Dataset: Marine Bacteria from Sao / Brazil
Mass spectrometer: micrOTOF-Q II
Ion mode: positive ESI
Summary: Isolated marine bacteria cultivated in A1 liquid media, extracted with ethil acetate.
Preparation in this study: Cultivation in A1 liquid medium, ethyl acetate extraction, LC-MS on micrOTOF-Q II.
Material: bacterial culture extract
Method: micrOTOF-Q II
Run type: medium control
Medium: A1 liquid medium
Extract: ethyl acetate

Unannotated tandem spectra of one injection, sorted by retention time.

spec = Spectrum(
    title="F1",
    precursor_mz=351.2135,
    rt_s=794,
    mass_to_charge=[89.0544,95.0703,102.0891,105.0644,108.0495,121.0395,131.0632,133.0049,134.0771,173.0984,250.0823,260.2209,265.0556,265.1141,269.1202,279.2429,281.0960,289.2022,293.1312,297.1649,299.0683,304.2336,305.1906,306.0497,308.0509,308.1640,321.1135,322.1480,323.1294,329.3208,333.1592,335.0843,347.1182,348.2581,349.1961,351.2086],
    height=[4,5,5,4,7,5,6,5,5,6,4,4,6,6,4,4,5,5,7,4,4,5,4,5,5,5,9,5,6,5,7,7,4,5,12,100]
)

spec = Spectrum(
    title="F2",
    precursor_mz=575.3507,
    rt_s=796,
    mass_to_charge=[105.0658,109.1040,110.0716,111.0886,122.0709,123.0779,124.0849,139.0930,149.0863,265.1229,277.2237,279.1505,281.1063,282.1080,283.1179,284.1309,351.2027,395.2976,396.2928,397.3140,413.3022,414.3064,541.1981,542.3186,544.3588,556.1560,556.2755,557.3397,558.3038,559.3271,559.5074,560.3291,572.2558,573.3080,575.3448],
    height=[1,1,18,1,9,17,11,1,1,1,5,1,15,10,9,2,1,3,2,2,2,1,1,1,1,1,1,2,1,53,2,20,1,2,100]
)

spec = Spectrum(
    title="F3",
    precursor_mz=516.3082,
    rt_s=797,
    mass_to_charge=[91.0469,110.0602,126.0218,295.2097,319.2440,320.2517,337.2484,338.2605,352.1532,363.2159,366.2250,381.2349,396.3074,397.1787,404.1936,420.2306,462.2657,463.2686,464.2668,465.2873,480.2753,481.2761,484.1992,498.2884,499.3253,500.2168,514.3054],
    height=[4,3,4,3,5,3,15,4,3,2,2,2,2,3,3,3,100,21,10,5,9,4,9,3,4,3,6]
)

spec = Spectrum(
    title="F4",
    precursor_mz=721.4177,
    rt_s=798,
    mass_to_charge=[109.0829,261.0981,267.0945,282.1103,295.1999,296.1966,332.1096,351.2135,355.1923,356.2094,359.1748,363.1457,365.1710,372.2674,383.1758,387.1935,391.1893,392.1913,392.3339,393.2073,395.2407,396.2428,397.1549,398.3401,404.2149,422.2058,430.2986,446.2707,455.2396,506.2757,630.8120,704.3317,705.2231,706.2372,718.3967,721.4073],
    height=[3,3,3,3,4,4,3,4,3,3,3,3,4,3,3,3,4,7,4,13,3,4,5,7,3,4,3,5,3,4,3,3,5,3,6,100]
)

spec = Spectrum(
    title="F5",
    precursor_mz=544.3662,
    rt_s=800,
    mass_to_charge=[111.0744,250.0803,280.1292,287.1195,289.2010,290.2035,307.2225,333.2298,335.1934,350.1378,357.1914,371.2116,377.2450,378.2679,380.1625,382.2993,384.1026,397.2533,403.2539,406.1198,408.2248,414.2671,421.2699,430.1723,446.2731,452.1485,462.2552,465.3052,503.2148,509.3311,510.3139,511.2645,527.3444,541.1353,542.3176,544.3659],
    height=[12,12,15,13,25,15,19,15,18,16,14,23,18,16,12,15,13,13,14,16,12,17,22,14,14,12,13,23,13,100,20,18,44,13,41,62]
)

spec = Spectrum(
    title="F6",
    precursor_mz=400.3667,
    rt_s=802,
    mass_to_charge=[98.0931,99.0981,105.0690,107.0820,126.1261,398.3409],
    height=[45,4,2,3,4,100]
)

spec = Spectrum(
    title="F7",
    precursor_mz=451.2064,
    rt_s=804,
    mass_to_charge=[144.0484,264.0999,275.1313,280.1516,296.1515,307.1091,308.1248,317.2265,318.1050,320.1077,322.7086,327.1812,327.6613,338.1798,339.1911,340.2017,353.1011,353.2278,354.2410,355.2118,356.2244,381.1584,382.1517,386.1815,391.2223,407.2698,417.2336,418.2022,421.1790,422.1639,431.2635,433.2881,435.1787,436.1909,449.2545,451.2056],
    height=[3,6,4,4,3,3,5,3,3,4,3,4,3,6,18,7,3,4,3,21,6,4,4,3,3,4,4,3,7,3,4,4,3,6,12,100]
)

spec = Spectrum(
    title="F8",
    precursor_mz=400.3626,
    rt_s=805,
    mass_to_charge=[98.0934,99.0958,105.0680,107.0819,109.0995,126.1262,398.3425,400.3575],
    height=[17,1,1,1,1,1,13,100]
)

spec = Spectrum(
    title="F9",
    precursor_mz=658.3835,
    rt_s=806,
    mass_to_charge=[119.0826,123.0768,136.0595,293.2056,307.1381,310.1056,311.2152,313.1288,317.2137,324.2153,331.1701,337.2450,338.2470,343.2147,345.1336,351.2191,352.2339,355.2578,371.1843,423.2663,430.1549,447.2647,469.2904,470.3052,487.2958,488.3180,505.3136,506.3083,523.3477,624.2339,639.3110,640.3415,654.3868,656.2425,656.4024,658.3779],
    height=[2,3,15,2,2,2,3,2,3,3,3,5,3,3,2,2,3,4,2,2,2,2,12,10,15,5,4,3,3,2,3,2,2,4,4,100]
)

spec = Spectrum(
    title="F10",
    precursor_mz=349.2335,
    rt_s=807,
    mass_to_charge=[96.0583,105.0673,107.0559,110.0671,118.0636,119.0744,121.0624,123.0786,140.0162,154.0554,157.1073,209.7944,235.1599,253.2215,260.0923,276.2060,277.2171,279.2085,292.1149,295.2097,296.2219,297.2195,298.0794,307.1359,313.2234,314.2238,315.1022,317.1812,318.1262,329.1474,331.1212,331.2203,332.2338,333.1940,347.2257,347.7019],
    height=[13,48,9,14,12,16,13,9,10,8,9,10,10,10,10,14,13,9,13,100,17,70,10,16,52,27,13,8,9,10,9,100,21,12,27,16]
)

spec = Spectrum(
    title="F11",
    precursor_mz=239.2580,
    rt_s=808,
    mass_to_charge=[101.1048,102.1059,130.1568,157.1699,158.1744,239.2553],
    height=[60,5,20,100,9,18]
)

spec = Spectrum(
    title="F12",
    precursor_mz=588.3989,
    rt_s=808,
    mass_to_charge=[101.1030,108.0388,111.0231,157.1721,239.2399,242.1930,283.1730,289.1921,309.1857,315.1532,331.2145,350.1650,355.1330,367.1942,369.1871,377.2459,382.3076,383.3243,397.3178,401.2427,421.2691,430.2133,455.1674,509.5238,510.2062,533.3176,535.3395,536.1915,553.3543,553.5317,554.3650,555.3447,571.2180,571.3732,573.3538,586.3693],
    height=[46,12,11,49,35,12,14,28,15,15,11,14,12,16,11,21,25,17,19,14,22,12,19,11,17,11,12,12,100,20,47,16,11,33,13,29]
)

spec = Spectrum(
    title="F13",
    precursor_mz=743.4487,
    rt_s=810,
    mass_to_charge=[290.1590,291.0484,314.1214,325.0981,333.1700,335.1072,337.0763,337.1485,340.1507,350.0826,351.1983,353.2303,356.2045,365.3121,383.2243,383.3348,384.3203,391.2413,399.1902,401.3420,402.3289,414.1602,416.2064,419.1638,422.2679,427.0472,427.2483,443.2480,445.1928,467.1844,527.3710,545.3932,594.1884,723.3985,727.2968,741.4004],
    height=[18,16,22,19,21,21,19,20,20,26,40,20,23,18,21,82,58,24,22,100,29,17,23,18,31,17,23,19,17,18,17,21,20,17,16,34]
)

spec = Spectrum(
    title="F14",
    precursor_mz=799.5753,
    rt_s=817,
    mass_to_charge=[214.0620,260.1687,273.1830,305.1240,313.2088,323.2352,337.2522,350.0916,355.2583,356.2717,357.2038,358.1710,359.1937,373.2683,374.2776,375.1508,376.2160,377.2071,381.1890,389.2513,391.1603,391.2484,392.2217,393.1171,393.2067,393.3154,394.1351,394.2340,401.3645,419.1312,423.1069,427.2845,459.2486,585.2379,679.2354,717.1630],
    height=[9,8,6,5,6,7,7,8,61,26,7,6,10,100,62,10,9,7,7,7,12,8,8,11,23,6,26,22,6,6,6,7,12,6,6,6]
)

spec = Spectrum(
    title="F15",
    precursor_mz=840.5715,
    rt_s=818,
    mass_to_charge=[130.0586,318.2362,354.2491,356.2072,359.0913,369.1344,373.2632,392.1489,398.2018,406.2346,414.2159,426.1925,431.2763,431.4485,432.2812,432.7343,433.2682,434.1771,434.2647,435.1916,436.2299,450.2960,451.3074,452.2996,458.3269,459.2625,467.1273,474.3018,514.1964,517.2333,530.1420,549.3326,550.2223,631.1992,826.3597,828.6221],
    height=[12,10,10,10,10,10,12,9,12,9,10,9,70,16,100,10,68,23,24,24,11,22,12,11,11,10,10,17,9,9,10,10,10,9,12,9]
)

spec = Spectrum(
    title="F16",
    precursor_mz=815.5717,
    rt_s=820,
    mass_to_charge=[107.0855,319.2407,337.2532,355.2630,356.2664,373.2710,374.2793,375.2798,391.2860,392.2838,407.2770,408.2780,799.5735,800.5687],
    height=[3,3,8,100,25,81,16,2,27,6,4,3,4,4]
)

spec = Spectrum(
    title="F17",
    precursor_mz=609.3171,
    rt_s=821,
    mass_to_charge=[109.0268,110.0682,111.0660,122.0727,123.0793,133.0981,253.1053,261.0724,281.1041,282.1000,287.0930,314.0853,315.0892,339.1773,346.0827,351.1942,355.2462,365.2067,366.1949,367.2038,369.2103,373.2745,397.3331,400.3534,411.2706,413.2959,427.3301,442.2166,480.1996,575.3441,576.3483,591.3010,592.3177,593.3055,607.3427,609.3109],
    height=[11,79,9,13,14,9,9,10,42,14,8,100,53,9,11,9,25,20,14,14,13,10,14,10,19,17,10,9,9,8,8,52,18,17,14,86]
)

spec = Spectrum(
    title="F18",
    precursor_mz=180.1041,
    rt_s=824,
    mass_to_charge=[89.0456,91.0575,94.0216,96.0436,98.0546,104.0403,107.0694,112.0321,115.0774,117.0806,118.0567,119.0273,120.0457,121.0609,124.0849,138.0699,146.0558,147.0603],
    height=[50,46,25,78,100,16,33,48,42,20,15,45,20,79,36,32,55,48]
)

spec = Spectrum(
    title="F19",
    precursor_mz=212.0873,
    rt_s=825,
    mass_to_charge=[113.0376,114.0358,115.0487,140.0489,141.0583,166.0534,167.0623,168.0668,181.0765,185.0745],
    height=[41,15,14,100,12,4,6,2,3,7]
)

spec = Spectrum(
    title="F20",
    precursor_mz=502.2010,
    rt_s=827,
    mass_to_charge=[109.0275,110.0698,114.0276,117.0489,123.0754,124.0887,125.0843,130.0582,144.0422,263.0835,276.0599,277.1024,281.1189,286.0589,289.1486,300.1590,306.0746,314.0950,343.1328,347.0946,359.1338,380.3079,381.2422,386.2081,456.1706,464.3236,469.2307,474.2171,481.3246,482.1980,485.2957,488.1772,488.2869,499.3242,500.2562,502.1956],
    height=[11,28,8,7,63,15,14,8,11,9,8,7,20,8,12,13,10,8,7,8,8,7,11,8,11,7,11,10,12,12,8,9,11,10,33,100]
)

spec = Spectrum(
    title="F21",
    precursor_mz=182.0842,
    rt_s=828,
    mass_to_charge=[91.0491,92.0411,93.0568,96.0409,97.0434,98.0664,104.0415,106.0726,108.0775,109.0916,110.0565,111.0601,112.0795,113.0350,115.0982,116.0670,119.0475,121.1511,134.0645,136.0788,141.0721,141.9566,156.0706,164.0657],
    height=[25,16,23,100,19,10,8,4,31,17,49,23,11,18,11,15,10,5,9,31,11,12,12,21]
)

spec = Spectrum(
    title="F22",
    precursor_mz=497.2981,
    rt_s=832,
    mass_to_charge=[104.0591,105.0683,106.0796,111.0797,113.0637,135.0705,169.0752,260.0971,266.1164,272.1033,281.1335,283.1510,284.1504,303.1626,310.1418,321.1074,333.0884,334.2429,351.1918,385.2134,399.1628,400.1856,404.1930,412.2035,417.2758,428.1797,433.2368,443.2574,451.2409,459.1963,465.1802,466.2781,479.1196,479.2458,495.2825,497.3004],
    height=[1,2,1,1,1,1,2,3,1,2,1,2,2,2,1,1,1,1,2,1,2,1,1,1,1,1,1,2,2,1,1,2,1,2,10,100]
)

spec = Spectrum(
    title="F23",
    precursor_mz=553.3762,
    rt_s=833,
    mass_to_charge=[109.0655,123.0535,177.1105,263.1362,265.1320,269.1558,277.0852,279.1665,284.2684,289.1818,292.0979,317.1305,323.1287,324.1347,327.1810,331.2242,344.1217,352.1637,359.1630,385.0605,398.3407,399.4404,477.2040,502.3074,514.3579,520.1836,522.2142,524.2679,532.3494,533.3134,535.1751,536.2451,536.3643,550.3825,551.2826,551.4496],
    height=[39,25,28,25,27,24,38,27,26,24,27,35,28,25,35,27,28,33,29,25,31,25,46,27,49,39,25,24,37,37,63,41,25,86,100,32]
)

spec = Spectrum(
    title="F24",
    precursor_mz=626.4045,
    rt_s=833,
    mass_to_charge=[97.0312,107.0831,138.0559,258.1479,268.0966,277.1415,299.0782,300.1261,309.2256,316.1451,317.1417,325.1865,326.1603,333.1872,336.3082,349.1888,353.2438,353.6590,354.0947,358.1619,359.0447,372.2007,398.3364,414.3305,415.1443,415.3276,423.1640,436.2197,589.1429,590.2469,594.2252,601.7878,607.2979,609.2772,623.3629,624.3239],
    height=[32,31,35,35,37,50,52,41,42,44,32,82,73,33,32,37,59,38,54,34,32,44,44,60,32,54,47,35,39,42,55,34,41,44,44,100]
)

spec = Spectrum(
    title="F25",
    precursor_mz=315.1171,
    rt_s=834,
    mass_to_charge=[95.0429,101.0400,102.0871,105.0670,107.0557,110.0675,110.9848,115.0562,119.0359,121.0758,128.0458,129.0540,130.1574,140.0414,143.0741,194.0446,211.0997,255.0852,261.1280,263.2262,268.1056,272.1314,273.1100,274.2099,278.2155,281.1844,284.1379,285.2023,286.1199,290.1518,295.1146,295.2037,297.1385,299.1303,313.1458,315.1131],
    height=[2,2,2,3,3,3,2,3,2,2,9,6,2,2,2,2,2,2,2,2,3,3,2,2,2,2,2,2,2,2,2,2,2,2,2,100]
)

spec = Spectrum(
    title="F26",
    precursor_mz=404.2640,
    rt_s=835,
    mass_to_charge=[93.0681,105.0333,119.0324,130.0701,136.0593,137.0538,138.0479,160.0807,268.2086,273.1469,275.1893,283.1489,285.1419,297.2173,305.2723,320.1013,325.2519,331.1788,333.1892,343.2079,349.1781,350.1375,352.7297,353.2534,357.1525,359.1228,367.1993,369.2401,370.2185,371.2498,386.2335,387.2556,388.2365,402.2555,402.3440,404.2639],
    height=[4,3,3,8,13,7,4,3,3,4,6,4,6,3,3,5,3,7,4,3,6,4,4,4,5,5,4,7,3,6,7,19,7,7,12,100]
)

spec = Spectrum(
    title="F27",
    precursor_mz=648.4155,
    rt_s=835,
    mass_to_charge=[106.0644,109.1010,272.1116,286.1367,296.0570,301.1294,307.1706,308.1187,314.0923,318.1086,321.1852,323.1054,331.0981,353.2388,376.1214,385.0746,391.1815,393.2856,397.2184,400.2061,400.3398,408.1544,428.2957,435.2618,468.1917,479.2294,484.1885,498.7084,499.1906,499.7427,571.2407,594.8442,618.2075,630.3495,645.3293,646.3304],
    height=[27,28,26,27,31,28,29,46,27,31,43,40,26,31,27,26,34,33,39,30,41,38,29,26,37,33,29,28,27,29,30,27,40,53,39,100]
)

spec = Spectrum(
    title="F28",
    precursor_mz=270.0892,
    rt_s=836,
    mass_to_charge=[91.0557,93.0492,94.0582,95.0751,103.0445,105.0423,107.0847,109.0659,110.0910,111.0394,117.0618,118.0787,120.0438,124.1065,125.0924,137.0961,140.0604,141.0934,143.0896,167.0750,197.1052,253.1726,256.1234,265.1752,268.1784,270.0894],
    height=[31,30,15,17,42,30,34,34,29,44,29,43,27,46,24,45,22,28,30,18,25,34,38,30,22,100]
)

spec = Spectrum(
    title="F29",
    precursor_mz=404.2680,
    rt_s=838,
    mass_to_charge=[91.0497,103.0488,105.0693,119.0835,131.0861,136.0613,145.0882,255.1525,269.1440,273.1736,277.2010,305.2281,306.2298,311.2169,323.2379,324.2355,331.1781,332.1874,333.2200,334.2149,339.2377,341.2487,342.1170,342.2411,351.2331,352.2308,369.2410,370.2508,371.2396,374.1936,385.2291,386.2540,387.2533,388.2552,402.2746,404.2678],
    height=[3,2,4,4,2,22,2,3,4,4,2,9,4,2,25,5,3,2,8,3,2,4,3,4,54,16,39,13,3,4,5,5,15,8,6,100]
)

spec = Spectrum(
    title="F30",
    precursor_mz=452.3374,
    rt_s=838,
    mass_to_charge=[91.0521,97.0990,105.0717,119.0796,123.0727,133.0976,276.1333,277.1894,283.2303,302.1479,316.2167,319.2354,337.2502,338.2420,356.2640,366.1768,370.2519,380.2648,382.1614,387.2258,397.9396,398.1696,398.3060,399.3070,401.3264,416.3082,417.3159,418.2277,422.2055,434.3164,435.3293,436.2179,450.2797],
    height=[3,2,4,3,2,4,3,3,2,2,2,3,10,2,2,2,3,4,2,2,3,2,100,28,2,21,7,3,2,3,2,3,8]
)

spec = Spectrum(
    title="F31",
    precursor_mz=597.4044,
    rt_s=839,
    mass_to_charge=[107.0824,109.0185,253.1916,258.1235,271.2036,272.2106,289.0848,291.1406,293.3424,300.1309,371.2361,373.2516,375.1749,381.3297,387.2438,397.2879,398.3229,399.3313,400.1172,415.2110,415.3214,416.3138,417.3367,425.1495,430.1243,441.2641,459.2857,463.2331,473.1441,474.1454,517.1882,518.1851,534.2808,580.2750,583.2587,595.3109],
    height=[15,23,16,16,41,40,18,16,16,17,23,17,18,20,15,20,32,21,19,16,100,66,19,15,22,15,16,16,23,19,19,17,16,28,16,48]
)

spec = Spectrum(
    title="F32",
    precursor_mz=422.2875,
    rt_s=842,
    mass_to_charge=[105.0756,107.0887,111.0722,120.0907,122.0618,143.0944,265.1613,286.1249,290.1912,295.1950,297.1972,300.1820,303.2015,305.2267,306.2354,310.1727,323.2367,324.2331,333.2084,341.2412,349.2085,351.2320,352.2385,353.2516,368.2177,369.2449,370.2434,371.2545,387.2523,388.2555,390.1215,391.1754,405.2620,406.2538,420.2641,422.2851],
    height=[8,4,5,3,3,3,5,3,4,4,3,3,3,13,6,4,29,10,4,5,3,100,21,12,3,100,37,13,93,26,3,4,15,6,6,5]
)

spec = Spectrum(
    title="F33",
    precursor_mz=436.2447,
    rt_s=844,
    mass_to_charge=[95.0782,103.0494,105.0653,108.0551,126.0303,130.0599,132.0816,133.0797,139.0732,261.0977,264.2513,268.1048,276.2238,302.1665,312.1028,354.2743,356.2068,364.1226,365.1360,367.2582,377.2519,379.1628,384.2590,385.2440,391.1118,392.1299,393.2123,400.2681,402.2370,407.1590,408.1499,418.2368,419.2400,421.1978,434.2998,436.2382],
    height=[4,6,3,3,3,3,3,4,3,3,3,3,3,3,3,3,4,6,3,3,3,5,3,3,3,3,4,3,3,9,5,6,7,3,8,100]
)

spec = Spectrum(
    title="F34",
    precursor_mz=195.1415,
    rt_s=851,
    mass_to_charge=[91.0523,92.0507,94.9947,96.0851,98.0533,104.0552,105.0632,106.0334,107.0676,109.0024,109.0704,110.0383,111.0825,115.0570,116.9041,117.0668,118.0640,128.0508,128.9850,129.0623,135.0935,135.8868,140.0404,141.9823,159.1005,159.1710],
    height=[100,29,29,25,24,19,22,12,26,5,11,22,16,53,14,48,31,28,10,21,11,14,18,8,22,16]
)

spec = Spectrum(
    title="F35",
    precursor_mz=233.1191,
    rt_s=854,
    mass_to_charge=[92.0460,108.0031,109.0101,110.0152,110.9959,118.0515,120.0426,121.0498,124.0207,125.0261,151.0338,152.0375,233.1155],
    height=[9,3,100,8,5,7,46,3,35,2,56,7,5]
)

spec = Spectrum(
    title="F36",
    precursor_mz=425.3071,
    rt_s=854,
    mass_to_charge=[98.0924,99.0744,118.0626,130.0569,132.0784,144.0743,174.1328,261.1561,266.1697,267.1198,273.1300,275.1916,279.1687,281.1177,284.1132,290.1214,292.1386,293.1992,304.1426,311.2069,325.1238,326.1258,329.0692,335.2402,336.2395,352.2619,353.2461,354.2574,367.1658,370.2759,371.2812,373.2536,389.1942,395.1289,406.3040,423.2302],
    height=[31,16,80,22,77,30,22,16,16,17,16,19,17,22,20,16,33,20,16,21,100,17,24,50,23,36,27,31,20,81,52,25,22,49,17,28]
)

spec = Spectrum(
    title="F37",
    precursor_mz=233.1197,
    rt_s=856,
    mass_to_charge=[92.0446,109.0103,110.0140,111.0020,118.0518,120.0442,121.0451,124.0201,125.0235,151.0324,152.0343,153.0285],
    height=[7,100,8,4,8,20,3,37,3,59,7,2]
)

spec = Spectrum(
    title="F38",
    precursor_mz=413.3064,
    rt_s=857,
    mass_to_charge=[91.0483,107.0785,109.1002,110.0366,110.1112,114.0917,121.0653,126.0167,129.0506,149.0265,193.2283,223.8309,262.1122,263.1796,264.1705,269.2225,277.0927,278.0880,283.0877,285.1980,304.1324,304.2580,315.2124,336.1577,343.1588,367.0827,369.0650,377.2355,377.3084,384.1989,395.1933,396.3125,397.1965,397.3007,398.3454,413.3022],
    height=[4,2,3,3,2,2,6,2,3,2,3,2,2,3,2,2,5,2,2,3,3,2,2,2,4,2,2,3,3,3,2,3,4,4,5,100]
)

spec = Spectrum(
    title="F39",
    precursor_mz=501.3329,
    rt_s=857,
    mass_to_charge=[95.0849,97.0625,99.0340,121.1097,122.1082,136.1246,140.0143,266.1145,272.0917,274.1013,289.1964,307.1517,315.2262,316.1519,325.0671,331.1106,331.2168,341.1789,343.2263,347.0780,353.2210,377.2378,390.1410,397.2473,399.2047,402.1674,422.2603,424.1414,449.2644,463.2357,464.2468,481.3380,483.2688,485.2655,498.3007,499.3006],
    height=[18,22,19,21,20,17,19,17,21,17,46,20,26,32,24,19,46,20,23,24,41,26,18,26,19,30,17,22,20,26,43,21,20,26,100,79]
)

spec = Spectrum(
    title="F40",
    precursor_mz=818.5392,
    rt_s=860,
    mass_to_charge=[353.2311,413.2792,470.2896,488.2974,489.2993,490.3012,491.3040],
    height=[5,2,3,100,68,14,3]
)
